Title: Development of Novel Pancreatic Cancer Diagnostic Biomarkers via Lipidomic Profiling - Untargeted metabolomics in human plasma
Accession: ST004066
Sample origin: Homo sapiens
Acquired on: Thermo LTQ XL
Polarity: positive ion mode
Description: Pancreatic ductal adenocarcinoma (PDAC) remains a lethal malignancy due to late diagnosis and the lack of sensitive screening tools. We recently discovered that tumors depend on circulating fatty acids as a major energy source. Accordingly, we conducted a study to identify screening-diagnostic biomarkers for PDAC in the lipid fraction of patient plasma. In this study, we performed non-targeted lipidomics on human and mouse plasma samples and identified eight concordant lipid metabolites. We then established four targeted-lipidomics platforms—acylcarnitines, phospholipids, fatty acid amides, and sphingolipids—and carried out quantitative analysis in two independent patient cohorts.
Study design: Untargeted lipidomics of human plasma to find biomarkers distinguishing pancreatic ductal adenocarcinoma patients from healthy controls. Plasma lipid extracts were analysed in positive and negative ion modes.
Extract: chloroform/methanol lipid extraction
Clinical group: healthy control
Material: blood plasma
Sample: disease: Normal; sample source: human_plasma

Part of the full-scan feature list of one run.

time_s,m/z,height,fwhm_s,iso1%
428,762.588,1.5e5,8,-
429,761.583,5.8e5,8,-
432,185.092,2.2e5,8,-
432,143.045,1.6e5,8,-
435,810.596,4.3e5,6,48
435,83.046,1.5e5,9,-
435,281.171,1.2e5,6,-
444,786.598,9.9e5,11,47
451,301.139,2.9e5,7,-
452,281.171,2.3e5,8,-
452,259.281,1.9e5,9,-
452,199.168,1.7e5,19,-
452,280.161,1.7e5,3,-
452,272.294,4.1e5,12,-
456,421.399,1.6e5,5,-
458,812.614,4.1e5,10,54
461,143.045,2.5e5,6,-
462,185.092,3.2e5,9,-
465,480.512,1.6e6,8,33
465,281.171,4.5e5,12,-
465,135.101,4.0e5,36,-
465,746.603,2.1e5,5,-
466,259.189,1.9e6,30,-
466,279.158,1.5e6,14,17
466,301.140,6.7e5,11,-
466,104.114,2.2e5,28,-
466,258.278,1.4e6,15,17
466,157.083,2.4e5,11,-
469,149.022,4.3e5,13,-
469,260.192,3.3e5,17,-
469,391.282,2.6e5,9,-
469,195.035,2.4e5,32,-
469,205.085,3.2e5,14,-
475,759.634,5.0e5,7,49
477,785.650,2.1e5,17,-
479,185.092,4.3e5,20,-
479,143.045,3.0e5,17,-
481,788.613,5.1e5,9,50
484,115.014,1.6e5,9,-
484,157.077,1.6e5,4,-
491,811.665,4.5e5,10,45
498,157.083,2.7e5,18,-
500,270.314,4.9e6,12,19
500,279.158,1.6e6,46,-
500,205.085,2.9e5,15,-
501,391.282,2.6e5,7,-
503,149.022,4.1e5,25,-
505,288.315,3.1e5,7,-
507,773.650,3.1e5,3,-
509,115.014,2.8e5,3,-
515,286.309,1.9e7,39,20
524,135.101,3.0e5,6,-
525,508.543,3.4e6,11,36
525,258.278,2.4e6,27,-
526,149.022,3.8e5,10,-
532,259.281,3.9e5,19,-
533,185.092,7.6e5,33,-
533,302.143,3.6e5,9,-
534,301.139,2.2e6,27,-
534,281.171,1.3e6,30,-
534,143.045,5.6e5,33,-
534,115.014,3.3e5,4,-
536,157.083,5.9e5,31,-
536,83.046,6.9e5,12,-
542,463.446,4.8e6,10,27
543,788.668,2.1e5,6,-
546,787.665,4.3e5,12,-
547,814.684,3.1e5,11,-
549,813.682,6.3e5,22,-
566,259.281,3.7e5,17,-
573,369.350,3.8e5,23,-
575,205.085,3.1e5,13,-
576,122.125,4.0e5,63,-
591,258.278,2.8e6,74,17
597,149.022,4.3e5,47,-
602,537.577,6.6e5,14,-
604,536.574,1.8e6,14,-
609,287.312,2.0e6,38,-
609,149.022,4.0e5,23,-
611,286.309,1.1e7,38,-
611,157.082,7.6e5,206,-
615,309.202,3.9e5,15,-
620,205.085,3.2e5,3,-
628,815.698,3.8e5,8,-
630,135.101,2.7e5,8,-
631,100.998,2.5e5,6,-
642,259.281,4.5e5,10,-
643,205.085,3.6e5,48,-
643,309.202,3.5e5,4,-
644,122.125,4.8e5,303,-
646,391.282,3.5e5,46,-
659,135.101,3.3e5,19,-
662,413.265,3.0e5,11,-
672,280.161,3.1e5,7,-
682,309.202,3.9e5,102,-
682,135.101,3.3e5,20,-
683,413.264,3.0e5,5,-
687,369.350,5.1e5,20,-
702,314.340,3.1e5,10,-
718,171.098,3.2e5,5,-
722,413.265,2.6e5,4,-
726,522.559,3.4e5,4,-
726,205.085,3.6e5,52,-
726,135.101,3.3e5,44,-
731,171.098,3.1e5,2,-
736,171.098,2.9e5,3,-
742,171.098,3.2e5,7,-
752,100.998,2.7e5,8,-
757,369.350,7.3e5,33,-
763,367.334,1.2e6,16,-
766,368.338,3.3e5,7,-
766,205.085,2.8e5,4,-
783,135.101,3.3e5,67,-
792,100.998,3.1e5,35,-
798,157.061,3.4e5,36,-
798,158.963,3.3e5,8,-
803,413.264,3.8e5,32,-
804,171.098,3.8e5,92,-
811,533.524,1.6e6,16,34
814,205.085,3.6e5,44,-
829,100.998,3.1e5,3,-
840,135.101,3.3e5,31,-
845,171.098,3.1e5,7,-
854,157.061,3.2e5,6,-
859,135.101,3.9e5,25,-
871,438.501,5.0e5,26,-
875,157.061,3.5e5,8,-
882,391.282,4.1e5,162,-
893,157.061,3.6e5,6,-
898,90.976,3.2e5,4,-
907,149.022,5.1e5,403,-
909,205.085,4.1e5,120,-
911,209.051,8.1e5,489,-
911,413.264,4.5e5,112,-
912,226.950,6.1e5,146,-
912,309.202,4.6e5,202,-
914,90.976,3.6e5,5,-
915,279.158,2.0e6,410,-
915,185.092,1.3e6,480,-
915,158.963,4.6e5,136,-
933,122.125,3.6e5,39,-
937,157.066,3.7e5,9,-
942,369.350,9.9e5,47,-
946,391.282,2.7e5,6,-
951,157.067,3.9e5,11,-
954,671.571,3.8e5,52,-
974,100.998,3.8e5,140,-
974,90.976,3.4e5,5,-
984,413.264,4.4e5,67,-
984,301.140,4.1e6,94,-
984,115.014,5.2e5,479,-
984,309.202,4.6e5,82,-
984,171.098,3.2e5,5,-
985,157.061,3.9e5,69,-
987,302.143,6.9e5,87,-
988,143.045,9.7e5,480,-
988,205.085,3.5e5,76,-
993,391.282,3.8e5,74,-
1011,171.098,3.3e5,24,-
1038,195.035,5.1e5,18,-
1042,467.536,7.9e5,12,-
1044,466.532,2.6e6,12,-
1047,316.307,8.5e5,14,-
1047,135.101,4.6e5,46,-
1052,362.924,5.8e5,9,-
1052,294.937,8.6e5,12,-
1053,226.950,4.1e6,12,-
1053,158.963,3.4e6,13,-
1054,83.046,4.0e6,14,-
1054,90.976,2.8e6,12,-
1055,157.083,1.4e6,31,-
1057,135.101,5.5e5,2,-
1058,220.933,8.5e5,3,-
1058,152.946,9.5e5,2,-
1059,104.114,7.8e5,21,-
1063,205.074,1.8e7,10,7
1064,189.096,1.9e7,8,11
1064,145.016,1.6e7,10,-
1064,129.039,4.6e6,8,-
1064,191.022,3.1e6,7,-
1064,274.974,1.2e6,7,-
1064,161.065,4.2e6,7,-
1064,177.043,1.8e6,9,-
1064,258.996,1.3e6,5,-
1066,259.166,2.2e6,2,-
1071,152.946,4.3e5,9,-
1074,121.122,3.0e7,27,-
1080,171.098,3.7e5,7,-
1086,185.117,3.2e5,7,-
1089,195.035,3.8e5,18,-
1091,62.068,3.9e5,6,-
1096,62.067,3.9e5,12,-
1106,199.168,4.2e5,28,-
1112,195.035,3.8e5,8,-
1118,199.168,4.1e5,15,-
1123,62.068,3.8e5,5,-
1127,316.308,5.9e5,45,-
1139,191.022,4.2e5,16,-
1147,199.168,4.3e5,17,-
1153,121.121,3.1e7,29,-
1154,149.116,5.0e5,117,-
1154,62.067,3.5e5,5,-
1169,199.168,4.3e5,27,-
1177,185.116,3.9e5,7,-
1180,62.067,3.9e5,8,-
1182,191.022,4.3e5,45,-
1183,121.121,3.3e7,8,-
1197,185.116,3.5e5,7,-
